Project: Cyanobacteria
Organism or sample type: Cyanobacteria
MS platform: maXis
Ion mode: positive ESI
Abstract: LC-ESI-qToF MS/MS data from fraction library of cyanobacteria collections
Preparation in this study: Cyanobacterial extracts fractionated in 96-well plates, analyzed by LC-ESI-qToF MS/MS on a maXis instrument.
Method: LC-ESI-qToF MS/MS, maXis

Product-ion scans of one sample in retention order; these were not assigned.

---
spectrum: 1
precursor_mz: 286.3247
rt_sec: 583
masses: [97.100, 98.957, 99.109, 195.868, 201.035, 209.127, 234.159, 236.905, 242.237, 244.915, 248.243, 253.901, 268.188, 282.798, 284.294, 284.326]
heights: [11, 11, 11, 10, 9, 9, 10, 10, 11, 9, 10, 11, 10, 9, 100, 16]

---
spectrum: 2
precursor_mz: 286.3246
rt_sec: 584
masses: [160.133, 167.142, 169.984, 172.990, 211.137, 217.075, 218.085, 226.956, 245.874, 251.894, 268.299, 269.309, 272.990, 283.085, 284.292, 284.772]
heights: [15, 13, 14, 13, 15, 12, 20, 16, 13, 15, 14, 15, 14, 14, 100, 17]

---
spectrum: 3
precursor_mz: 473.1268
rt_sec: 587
masses: [116.050, 128.144, 172.116, 174.111, 194.936, 201.866, 235.137, 239.082, 239.146, 286.036, 288.033, 339.840, 452.269, 458.421, 467.751, 471.105, 471.253, 471.324]
heights: [7, 5, 17, 5, 3, 3, 2, 2, 2, 3, 4, 3, 2, 3, 3, 100, 4, 3]

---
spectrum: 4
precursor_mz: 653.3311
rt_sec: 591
masses: [242.926, 243.944, 407.214, 421.232, 449.271, 491.211, 493.220, 549.288, 550.292, 551.265, 566.293, 567.285, 568.297, 593.268, 607.298, 610.310, 620.407, 635.297]
heights: [28, 21, 23, 24, 26, 30, 20, 31, 20, 25, 100, 25, 20, 26, 23, 21, 21, 35]

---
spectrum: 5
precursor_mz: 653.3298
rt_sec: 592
masses: [226.950, 422.249, 447.909, 450.270, 452.222, 503.233, 521.259, 522.308, 549.288, 550.289, 566.282, 593.278, 594.276, 610.309, 620.402, 621.400, 635.281, 650.425]
heights: [62, 75, 72, 50, 60, 78, 66, 64, 56, 86, 91, 66, 60, 49, 100, 50, 57, 56]

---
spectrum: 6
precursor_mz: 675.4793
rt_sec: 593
masses: [158.958, 226.955, 235.120, 275.204, 288.914, 335.139, 390.155, 417.179, 476.267, 517.348, 550.345, 571.393, 605.395, 606.772, 629.389, 641.436, 642.414, 642.919]
heights: [53, 36, 35, 40, 44, 37, 49, 57, 39, 100, 47, 50, 44, 44, 48, 40, 42, 61]

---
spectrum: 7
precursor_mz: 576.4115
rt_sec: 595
masses: [158.963, 207.103, 220.940, 226.947, 269.999, 306.895, 371.163, 371.297, 411.285, 442.871, 447.888, 450.271, 541.370, 562.731, 565.906, 573.423, 573.895, 574.391]
heights: [38, 39, 43, 64, 47, 38, 41, 43, 38, 44, 47, 38, 42, 43, 76, 71, 100, 64]

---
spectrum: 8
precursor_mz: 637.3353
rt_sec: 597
masses: [226.948, 430.919, 460.222, 473.232, 486.197, 503.241, 504.254, 531.236, 532.235, 549.265, 554.393, 559.270, 560.270, 561.269, 587.266, 588.254, 619.288, 620.293]
heights: [15, 12, 12, 10, 12, 19, 17, 9, 13, 11, 10, 100, 27, 18, 26, 16, 29, 20]

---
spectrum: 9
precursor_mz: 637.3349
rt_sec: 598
masses: [226.950, 362.926, 422.246, 430.915, 459.214, 473.232, 474.234, 503.246, 549.289, 559.273, 560.272, 587.264, 588.269, 619.291, 620.295, 621.298, 634.154, 635.156]
heights: [15, 10, 16, 26, 10, 20, 10, 17, 13, 100, 32, 21, 10, 56, 35, 10, 13, 14]

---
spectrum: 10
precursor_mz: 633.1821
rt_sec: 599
masses: [226.952, 362.923, 459.212, 473.240, 476.216, 485.237, 503.250, 510.498, 522.280, 549.294, 559.271, 560.278, 561.280, 578.300, 587.259, 619.287, 620.286, 631.138]
heights: [60, 16, 31, 17, 20, 16, 19, 16, 15, 15, 100, 27, 16, 20, 23, 85, 16, 17]

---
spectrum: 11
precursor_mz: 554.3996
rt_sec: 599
masses: [133.090, 166.090, 210.118, 232.123, 254.188, 336.925, 347.297, 352.900, 417.226, 420.887, 424.322, 477.354, 518.593, 551.394, 551.894, 552.392, 552.447, 552.604]
heights: [35, 39, 43, 40, 40, 35, 35, 35, 40, 45, 43, 38, 37, 59, 82, 100, 38, 59]

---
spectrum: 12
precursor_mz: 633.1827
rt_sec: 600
masses: [158.960, 226.951, 292.034, 362.924, 421.225, 425.299, 473.226, 492.342, 513.818, 559.270, 578.278, 598.392, 618.303, 619.174, 619.298, 631.372, 631.433, 631.473]
heights: [41, 96, 23, 69, 27, 29, 24, 24, 25, 100, 35, 36, 35, 24, 60, 26, 28, 34]

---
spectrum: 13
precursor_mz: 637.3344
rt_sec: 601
masses: [158.961, 226.952, 362.922, 430.913, 432.915, 475.215, 485.239, 491.341, 504.256, 529.378, 532.361, 566.884, 587.261, 619.288, 634.145, 634.415, 635.149, 635.441]
heights: [68, 100, 63, 81, 28, 25, 24, 28, 34, 26, 22, 27, 25, 24, 82, 24, 49, 58]

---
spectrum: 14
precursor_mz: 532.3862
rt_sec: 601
masses: [158.966, 177.076, 184.894, 221.138, 229.163, 269.963, 293.197, 319.802, 340.823, 345.117, 415.774, 419.226, 430.921, 472.778, 494.314, 529.878, 530.374, 530.415]
heights: [79, 65, 97, 65, 64, 73, 67, 62, 71, 55, 55, 55, 58, 68, 58, 94, 100, 70]

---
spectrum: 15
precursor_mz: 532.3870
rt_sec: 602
masses: [147.086, 226.947, 234.215, 243.952, 254.142, 298.162, 326.984, 331.850, 380.278, 395.713, 465.213, 521.362, 521.857, 522.361, 522.878, 529.354, 530.363, 530.527]
heights: [39, 79, 31, 31, 39, 30, 32, 40, 32, 32, 32, 82, 33, 41, 34, 48, 46, 100]

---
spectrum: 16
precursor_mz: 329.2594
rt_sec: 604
masses: [101.063, 163.908, 200.858, 244.884, 261.063, 267.276, 268.282, 282.935, 285.281, 286.282, 290.895, 304.296, 306.082, 306.232, 310.300, 326.328, 327.195, 327.382]
heights: [32, 25, 34, 25, 25, 32, 36, 24, 42, 100, 25, 32, 25, 36, 24, 30, 28, 24]

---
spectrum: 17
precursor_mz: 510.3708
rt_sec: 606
masses: [169.096, 172.862, 226.952, 260.891, 321.235, 368.206, 381.803, 383.306, 446.707, 469.320, 472.788, 486.945, 490.712, 493.352, 499.854, 507.365, 508.375, 508.579]
heights: [9, 11, 13, 8, 9, 10, 8, 9, 9, 13, 11, 12, 11, 9, 16, 23, 11, 100]

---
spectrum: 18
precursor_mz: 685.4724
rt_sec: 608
masses: [149.119, 158.965, 226.951, 252.873, 283.275, 294.945, 323.229, 346.788, 353.297, 354.218, 376.182, 412.357, 481.925, 511.838, 619.420, 629.053, 650.409, 682.481]
heights: [40, 74, 100, 42, 44, 42, 52, 46, 42, 40, 59, 48, 41, 49, 66, 45, 55, 53]

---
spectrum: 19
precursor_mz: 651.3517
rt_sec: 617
masses: [135.121, 159.085, 226.949, 362.915, 362.950, 430.910, 447.905, 465.245, 477.230, 486.242, 503.242, 535.368, 559.268, 560.269, 587.261, 633.304, 634.315, 648.434]
heights: [18, 24, 49, 24, 21, 45, 29, 19, 20, 18, 25, 20, 100, 37, 52, 67, 40, 24]

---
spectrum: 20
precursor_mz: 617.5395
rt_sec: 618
masses: [100.110, 146.116, 216.921, 226.951, 356.912, 382.846, 460.146, 460.223, 462.244, 462.792, 492.253, 515.239, 546.287, 560.949, 561.286, 562.294, 593.265, 594.341]
heights: [18, 38, 16, 26, 14, 15, 14, 20, 33, 17, 24, 17, 15, 15, 100, 27, 27, 14]

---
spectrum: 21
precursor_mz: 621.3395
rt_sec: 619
masses: [146.115, 197.022, 460.227, 461.229, 462.230, 492.220, 492.249, 506.214, 520.235, 533.256, 561.284, 562.285, 563.293, 577.278, 593.282, 617.523, 618.485, 619.435]
heights: [58, 13, 37, 36, 19, 15, 18, 13, 15, 15, 100, 44, 16, 13, 18, 14, 14, 18]

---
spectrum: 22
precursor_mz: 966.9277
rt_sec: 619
masses: [158.965, 226.950, 284.923, 308.164, 334.190, 430.914, 494.390, 494.563, 495.298, 495.567, 496.306, 496.570, 497.306, 523.624, 603.174, 635.882, 685.446, 859.697]
heights: [7, 21, 5, 5, 5, 6, 5, 100, 38, 40, 31, 14, 6, 5, 6, 5, 6, 5]

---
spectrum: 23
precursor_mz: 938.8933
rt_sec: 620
masses: [226.950, 242.931, 296.995, 354.052, 362.927, 387.325, 407.271, 428.940, 451.320, 466.532, 467.535, 468.536, 469.545, 470.483, 503.249, 528.834, 814.508, 838.840]
heights: [10, 6, 5, 6, 13, 5, 5, 5, 5, 100, 30, 8, 5, 5, 5, 6, 4, 7]

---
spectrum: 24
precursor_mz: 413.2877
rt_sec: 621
masses: [167.216, 171.000, 175.140, 241.150, 299.993, 301.137, 322.812, 371.161, 410.468, 411.303, 411.468]
heights: [49, 32, 34, 31, 30, 31, 34, 71, 100, 28, 76]

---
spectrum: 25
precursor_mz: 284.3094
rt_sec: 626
masses: [46.042, 98.107, 109.100, 111.119, 153.083, 187.083, 260.966, 262.898, 263.910, 266.283, 267.289]
heights: [67, 59, 60, 100, 53, 55, 60, 57, 57, 87, 77]

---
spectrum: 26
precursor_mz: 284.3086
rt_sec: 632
masses: [83.904, 84.043, 133.979, 151.151, 170.965, 177.164, 199.779, 216.918, 226.760, 240.914, 243.881, 245.880, 259.033, 266.286, 268.302, 269.049, 281.929, 282.173]
heights: [67, 48, 55, 48, 80, 48, 60, 100, 72, 61, 71, 75, 60, 71, 59, 64, 48, 48]

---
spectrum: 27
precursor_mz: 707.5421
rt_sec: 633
masses: [93.072, 158.957, 226.952, 230.035, 235.208, 280.100, 381.223, 393.225, 397.233, 423.231, 430.865, 438.759, 442.896, 449.248, 573.774, 577.372, 705.472, 705.600]
heights: [52, 51, 100, 48, 54, 47, 52, 69, 48, 87, 56, 53, 59, 54, 52, 86, 62, 62]

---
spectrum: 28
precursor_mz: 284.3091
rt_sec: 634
masses: [89.117, 107.970, 169.197, 192.990, 202.019, 215.026, 235.911, 238.882, 241.037, 243.882, 245.887, 247.733, 253.727, 255.089, 263.887, 266.279, 269.062, 282.276]
heights: [63, 75, 74, 59, 74, 56, 90, 63, 57, 93, 60, 75, 68, 75, 62, 57, 56, 100]

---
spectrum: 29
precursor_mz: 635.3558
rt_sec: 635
masses: [158.962, 226.949, 294.936, 362.923, 430.912, 461.224, 473.253, 498.893, 533.253, 534.267, 561.285, 562.288, 563.300, 565.280, 607.294, 633.279, 633.420, 633.459]
heights: [36, 100, 16, 92, 78, 19, 14, 19, 12, 12, 74, 38, 19, 12, 17, 11, 32, 23]

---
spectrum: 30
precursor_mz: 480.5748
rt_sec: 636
masses: [220.934, 228.257, 243.942, 263.162, 307.183, 331.170, 345.839, 415.165, 463.430, 470.924, 478.365, 478.530]
heights: [59, 80, 68, 64, 64, 76, 61, 68, 71, 81, 78, 100]

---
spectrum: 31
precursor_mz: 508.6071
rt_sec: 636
masses: [90.986, 158.967, 184.885, 202.162, 226.949, 227.947, 247.059, 252.267, 256.293, 274.802, 284.295, 306.901, 308.972, 413.662, 428.137, 442.862, 469.793, 495.028]
heights: [62, 72, 63, 65, 59, 66, 77, 60, 66, 66, 100, 62, 60, 82, 66, 68, 68, 63]

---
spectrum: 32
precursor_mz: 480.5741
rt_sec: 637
masses: [235.122, 256.302, 339.256, 424.128, 451.105, 478.089, 478.578]
heights: [81, 71, 96, 77, 100, 56, 77]

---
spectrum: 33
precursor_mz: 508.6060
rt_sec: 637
masses: [105.073, 128.992, 226.952, 228.949, 237.055, 256.296, 257.265, 265.255, 306.892, 334.806, 350.377, 422.903, 439.162, 459.194, 460.162, 472.126, 479.681, 505.335]
heights: [75, 65, 68, 87, 75, 97, 68, 63, 100, 59, 63, 60, 66, 62, 65, 60, 60, 62]

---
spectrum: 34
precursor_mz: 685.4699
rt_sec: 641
masses: [134.096, 158.962, 208.089, 226.954, 238.903, 321.167, 375.070, 399.337, 446.879, 500.753, 542.312, 574.751, 617.514, 618.513, 619.394, 664.458, 682.477, 682.635]
heights: [37, 47, 33, 74, 35, 42, 34, 34, 36, 31, 40, 38, 100, 32, 38, 45, 44, 33]

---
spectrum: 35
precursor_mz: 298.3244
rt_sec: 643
masses: [108.077, 111.080, 139.109, 158.963, 163.000, 184.887, 185.892, 188.875, 199.149, 202.896, 217.041, 224.896, 228.953, 250.872, 252.881, 253.869, 285.166, 296.295]
heights: [23, 28, 19, 37, 18, 100, 19, 22, 18, 19, 21, 23, 19, 22, 38, 18, 19, 21]

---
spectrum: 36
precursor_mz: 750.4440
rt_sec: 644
masses: [158.966, 226.951, 294.939, 362.928, 395.319, 447.902, 501.378, 618.526, 634.878, 709.379, 709.537, 710.386, 711.384, 712.386, 713.375, 728.394, 746.843, 747.855]
heights: [4, 7, 3, 5, 3, 3, 3, 3, 3, 100, 3, 43, 47, 12, 5, 3, 4, 4]

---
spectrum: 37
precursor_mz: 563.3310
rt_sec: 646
masses: [158.964, 226.951, 294.938, 362.926, 430.913, 433.195, 435.250, 447.212, 448.223, 461.233, 462.237, 467.540, 507.280, 534.261, 535.267, 536.283, 561.294, 561.393]
heights: [35, 100, 44, 90, 54, 21, 42, 28, 26, 23, 17, 17, 17, 24, 89, 20, 19, 23]

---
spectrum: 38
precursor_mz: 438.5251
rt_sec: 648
masses: [184.890, 186.882, 214.250, 232.900, 242.284, 252.885, 301.172, 340.358, 341.362, 342.701, 371.168, 371.844, 371.986]
heights: [100, 40, 57, 44, 34, 45, 46, 43, 46, 41, 41, 45, 41]

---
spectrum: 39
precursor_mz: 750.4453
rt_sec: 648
masses: [128.956, 226.949, 275.913, 289.113, 301.151, 320.863, 556.848, 655.315, 693.355, 695.343, 709.381, 710.387, 711.376, 712.385, 713.394, 746.847, 747.547, 747.847]
heights: [4, 14, 4, 3, 4, 3, 3, 4, 6, 5, 100, 33, 49, 16, 6, 7, 4, 5]

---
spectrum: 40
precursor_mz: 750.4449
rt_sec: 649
masses: [158.968, 294.946, 362.932, 421.277, 618.732, 653.321, 685.443, 693.358, 695.342, 708.919, 709.381, 710.383, 711.379, 712.379, 713.387, 746.848, 747.854, 748.851]
heights: [10, 7, 7, 4, 5, 6, 5, 12, 10, 5, 100, 65, 60, 24, 15, 6, 6, 5]

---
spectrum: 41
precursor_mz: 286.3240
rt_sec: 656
masses: [77.978, 107.966, 119.965, 141.172, 186.105, 197.245, 200.090, 202.889, 216.904, 220.989, 230.876, 244.885, 245.873, 260.093, 266.285, 268.293, 279.902, 284.297]
heights: [5, 4, 4, 6, 4, 4, 5, 5, 5, 4, 4, 4, 6, 4, 5, 7, 4, 100]

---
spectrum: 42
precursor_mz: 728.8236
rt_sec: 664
masses: [158.965, 184.895, 217.077, 226.950, 252.876, 253.875, 320.869, 355.182, 430.893, 456.846, 524.826, 592.001, 592.817, 604.155, 685.433, 686.357, 686.438, 687.442]
heights: [18, 8, 7, 18, 8, 7, 7, 7, 7, 9, 10, 7, 14, 8, 100, 9, 34, 20]

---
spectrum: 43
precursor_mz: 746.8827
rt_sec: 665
masses: [222.129, 226.952, 245.941, 361.243, 379.203, 414.778, 467.546, 490.867, 493.247, 592.844, 609.803, 677.472, 693.354, 694.345, 709.382, 710.384, 711.380, 744.829]
heights: [4, 15, 4, 5, 5, 4, 4, 5, 5, 5, 6, 5, 10, 5, 100, 40, 26, 11]

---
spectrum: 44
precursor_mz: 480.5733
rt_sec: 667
masses: [168.184, 226.953, 243.939, 296.331, 343.231, 346.784, 352.220, 363.068, 414.263, 435.359, 440.281, 441.299, 441.355, 452.027, 453.281, 455.942, 456.843, 473.368]
heights: [24, 49, 51, 26, 24, 24, 27, 24, 24, 29, 24, 100, 27, 34, 24, 33, 25, 27]

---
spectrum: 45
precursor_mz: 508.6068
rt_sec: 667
masses: [145.109, 172.114, 226.949, 238.912, 240.286, 256.297, 257.319, 258.313, 278.042, 283.337, 347.181, 371.828, 441.290, 444.866, 464.159, 464.514, 469.358, 492.552]
heights: [70, 83, 100, 64, 81, 91, 89, 64, 61, 63, 69, 61, 74, 54, 54, 59, 56, 64]

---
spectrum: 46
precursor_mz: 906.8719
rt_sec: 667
masses: [158.965, 226.951, 294.940, 357.383, 362.925, 423.182, 438.513, 498.896, 561.327, 566.897, 573.268, 625.293, 634.883, 702.866, 770.855, 885.551, 903.564, 904.567]
heights: [18, 100, 10, 10, 48, 10, 10, 11, 10, 17, 11, 9, 17, 18, 14, 15, 11, 12]

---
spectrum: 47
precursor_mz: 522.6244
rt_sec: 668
masses: [270.316, 520.582]
heights: [100, 73]

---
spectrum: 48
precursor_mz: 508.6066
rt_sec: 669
masses: [174.938, 254.279, 256.268, 256.296, 257.259, 258.803, 270.010, 270.314, 296.294, 306.902, 366.905, 463.033, 471.106, 475.294, 479.329, 492.566, 506.576, 506.870]
heights: [47, 59, 49, 100, 51, 61, 49, 84, 54, 63, 58, 57, 63, 55, 49, 47, 88, 55]

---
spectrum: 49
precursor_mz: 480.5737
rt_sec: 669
masses: [97.099, 107.966, 158.965, 203.107, 216.921, 228.232, 243.997, 256.262, 256.295, 257.265, 284.297, 340.696, 355.054, 364.891, 408.840, 435.181, 442.293, 446.300]
heights: [46, 80, 54, 41, 40, 77, 41, 100, 46, 76, 42, 53, 48, 40, 43, 53, 69, 47]

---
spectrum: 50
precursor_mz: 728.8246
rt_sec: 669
masses: [186.882, 224.136, 226.948, 243.951, 247.144, 252.879, 426.974, 431.911, 456.845, 490.861, 563.046, 592.808, 592.892, 615.493, 685.436, 686.440, 687.446, 688.457]
heights: [7, 7, 26, 8, 8, 10, 7, 7, 15, 7, 7, 12, 9, 8, 100, 65, 25, 8]

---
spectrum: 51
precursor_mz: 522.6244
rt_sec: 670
masses: [320.944, 520.708]
heights: [48, 100]

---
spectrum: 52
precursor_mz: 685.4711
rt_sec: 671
masses: [146.156, 159.002, 220.155, 227.007, 229.018, 235.188, 307.206, 362.341, 363.010, 446.998, 486.980, 494.680, 499.424, 532.490, 570.965, 614.502, 617.658, 683.582]
heights: [33, 79, 32, 100, 33, 33, 32, 32, 42, 32, 32, 80, 37, 35, 38, 33, 32, 34]

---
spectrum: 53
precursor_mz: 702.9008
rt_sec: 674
masses: [79.913, 158.961, 188.114, 226.951, 294.943, 362.927, 363.924, 430.915, 430.973, 431.921, 437.206, 460.852, 466.533, 498.903, 566.890, 567.927, 568.889, 569.886]
heights: [4, 20, 6, 63, 4, 43, 5, 100, 5, 9, 5, 5, 6, 34, 19, 5, 5, 5]

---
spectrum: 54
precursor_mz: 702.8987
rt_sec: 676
masses: [158.964, 165.124, 216.921, 226.951, 227.951, 292.968, 294.935, 362.925, 363.925, 430.915, 430.981, 431.916, 498.899, 566.888, 567.900, 634.868, 659.545, 699.649]
heights: [20, 7, 7, 97, 9, 9, 11, 75, 10, 100, 8, 13, 33, 22, 8, 12, 7, 9]

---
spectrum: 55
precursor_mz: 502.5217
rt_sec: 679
masses: [119.088, 121.061, 160.966, 184.889, 186.892, 226.953, 227.981, 318.858, 320.859, 389.853, 391.761, 437.167, 456.822, 486.418, 499.414, 500.248, 500.357, 500.516]
heights: [34, 26, 25, 79, 35, 42, 22, 36, 29, 27, 37, 25, 29, 30, 38, 28, 20, 100]

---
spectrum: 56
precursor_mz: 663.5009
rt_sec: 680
masses: [116.006, 147.118, 158.961, 203.106, 226.950, 227.948, 235.131, 252.887, 283.257, 349.198, 350.214, 417.831, 430.377, 456.832, 473.108, 570.841, 660.510, 661.464]
heights: [9, 11, 9, 9, 43, 8, 10, 9, 9, 18, 9, 9, 10, 11, 13, 9, 9, 100]

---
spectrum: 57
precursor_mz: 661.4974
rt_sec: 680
masses: [90.979, 158.965, 226.950, 248.138, 252.872, 279.141, 320.866, 349.189, 350.202, 362.926, 388.846, 456.843, 471.108, 473.105, 524.822, 592.814, 629.885, 658.731]
heights: [22, 27, 100, 22, 31, 23, 24, 31, 27, 37, 21, 31, 34, 24, 53, 23, 21, 21]

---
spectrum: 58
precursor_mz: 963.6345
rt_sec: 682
masses: [136.058, 158.965, 226.950, 362.924, 430.917, 438.498, 480.521, 481.511, 482.517, 502.233, 531.274, 532.276, 549.284, 634.308, 635.285, 721.319, 723.340, 760.716]
heights: [26, 35, 56, 46, 26, 46, 100, 63, 29, 34, 45, 48, 27, 43, 84, 62, 32, 30]

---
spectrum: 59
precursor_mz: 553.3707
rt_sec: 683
masses: [215.782, 268.302, 282.330, 386.149, 388.013, 441.215, 442.223, 443.218, 482.454, 497.281, 497.442, 498.285, 499.282, 515.287, 538.304, 550.593, 550.625, 551.488]
heights: [2, 2, 2, 2, 2, 10, 5, 3, 2, 100, 2, 54, 9, 5, 3, 2, 6, 2]

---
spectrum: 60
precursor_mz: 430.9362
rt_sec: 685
masses: [87.984, 156.984, 158.966, 171.142, 176.062, 197.924, 212.083, 226.951, 227.000, 227.956, 227.983, 252.885, 320.861, 362.914, 364.998, 427.316, 429.289, 429.326]
heights: [6, 5, 9, 5, 5, 5, 5, 100, 6, 5, 7, 7, 4, 11, 6, 5, 5, 5]

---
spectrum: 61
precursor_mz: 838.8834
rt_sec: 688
masses: [227.005, 295.011, 326.963, 363.012, 369.153, 431.018, 499.017, 522.715, 567.024, 635.030, 636.020, 703.030, 704.035, 705.041, 730.012, 771.035, 836.046, 836.472]
heights: [100, 18, 11, 60, 8, 25, 24, 10, 29, 19, 9, 91, 12, 9, 8, 18, 8, 13]

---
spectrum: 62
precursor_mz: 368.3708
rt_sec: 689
masses: [101.109, 122.158, 135.123, 184.972, 231.212, 252.996, 267.142, 269.183, 271.032, 289.958, 301.313, 303.340, 310.903, 329.396, 366.683, 368.373]
heights: [57, 43, 58, 45, 51, 100, 52, 38, 42, 36, 61, 51, 47, 42, 56, 43]

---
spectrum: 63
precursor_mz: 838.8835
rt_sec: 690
masses: [159.041, 224.275, 227.058, 228.061, 295.077, 299.300, 315.278, 363.102, 431.119, 499.152, 522.845, 567.155, 568.161, 635.183, 667.422, 699.844, 703.200, 735.937]
heights: [25, 9, 100, 14, 13, 9, 10, 37, 13, 13, 11, 19, 11, 11, 10, 10, 26, 9]

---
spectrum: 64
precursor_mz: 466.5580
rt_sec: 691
masses: [159.036, 184.976, 227.050, 339.413, 352.263, 369.328, 464.520, 464.739, 464.984]
heights: [100, 53, 65, 39, 50, 58, 50, 96, 56]

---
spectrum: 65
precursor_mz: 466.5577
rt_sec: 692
masses: [106.978, 212.081, 227.012, 321.937, 329.196, 339.324, 367.966, 368.451, 390.344, 399.374, 421.185, 462.219, 463.392]
heights: [29, 32, 100, 31, 30, 27, 33, 31, 26, 26, 29, 28, 26]

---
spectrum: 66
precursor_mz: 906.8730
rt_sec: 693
masses: [159.001, 227.006, 228.008, 295.012, 363.010, 431.024, 495.701, 499.013, 504.367, 538.376, 567.037, 624.408, 631.394, 635.029, 703.027, 771.018, 903.768, 904.792]
heights: [24, 100, 16, 16, 37, 21, 15, 15, 14, 21, 23, 15, 15, 21, 20, 22, 26, 34]

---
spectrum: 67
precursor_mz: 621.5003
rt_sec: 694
masses: [218.179, 219.145, 221.123, 285.170, 311.369, 352.985, 420.988, 470.121, 513.126, 520.702, 522.721, 548.526, 603.596, 604.601, 617.567, 618.569, 619.589, 619.795]
heights: [91, 57, 58, 57, 96, 59, 98, 59, 59, 70, 66, 64, 74, 73, 100, 87, 85, 59]

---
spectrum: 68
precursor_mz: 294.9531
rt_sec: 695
masses: [80.031, 113.971, 157.058, 158.867, 159.039, 160.046, 160.209, 180.189, 181.180, 207.259, 227.058, 228.062, 229.053, 229.110, 233.290, 293.273, 293.307, 293.353]
heights: [6, 6, 5, 6, 100, 7, 5, 5, 5, 5, 66, 6, 4, 5, 5, 11, 10, 5]

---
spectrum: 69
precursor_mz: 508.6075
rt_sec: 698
masses: [147.078, 158.966, 188.995, 228.018, 257.273, 270.317, 284.297, 296.330, 334.310, 371.165, 439.144, 441.355, 452.217, 462.154, 462.651, 492.557, 505.506, 506.570]
heights: [67, 77, 57, 58, 56, 100, 59, 58, 61, 77, 76, 57, 65, 54, 58, 54, 70, 85]

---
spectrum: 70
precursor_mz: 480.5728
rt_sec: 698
masses: [130.128, 158.965, 184.886, 228.277, 229.273, 243.943, 256.262, 268.297, 273.101, 325.841, 347.172, 371.171, 400.969, 410.781, 440.126, 445.769, 477.356, 478.537]
heights: [75, 59, 73, 83, 59, 63, 100, 55, 81, 56, 61, 64, 58, 70, 56, 73, 58, 55]

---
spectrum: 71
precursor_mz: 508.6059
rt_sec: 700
masses: [138.131, 226.957, 247.991, 255.294, 256.262, 284.297, 306.893, 354.370, 406.380, 439.145, 505.346, 506.550, 506.574]
heights: [48, 100, 52, 49, 53, 93, 57, 80, 52, 88, 55, 55, 88]

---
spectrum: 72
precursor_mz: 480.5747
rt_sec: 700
masses: [137.061, 158.968, 226.255, 226.950, 242.248, 242.285, 243.943, 251.123, 256.262, 266.289, 270.319, 281.800, 282.148, 320.874, 333.245, 342.129, 434.001, 477.469]
heights: [35, 47, 36, 100, 42, 39, 37, 50, 36, 38, 35, 42, 37, 36, 41, 44, 43, 36]

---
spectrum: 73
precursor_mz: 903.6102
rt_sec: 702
masses: [226.951, 362.924, 430.912, 503.247, 505.256, 521.266, 537.248, 538.253, 565.247, 566.247, 607.262, 608.256, 625.267, 626.266, 634.878, 702.863, 770.853, 901.571]
heights: [100, 48, 26, 47, 24, 38, 32, 49, 95, 27, 55, 37, 65, 50, 31, 24, 25, 31]

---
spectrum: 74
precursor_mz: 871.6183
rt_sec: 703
masses: [158.965, 226.951, 362.924, 430.916, 498.904, 519.241, 532.254, 533.252, 534.258, 566.885, 592.267, 593.273, 594.275, 595.275, 596.281, 634.870, 702.861, 869.730]
heights: [5, 18, 5, 11, 8, 4, 4, 31, 6, 9, 47, 100, 60, 10, 7, 5, 6, 4]
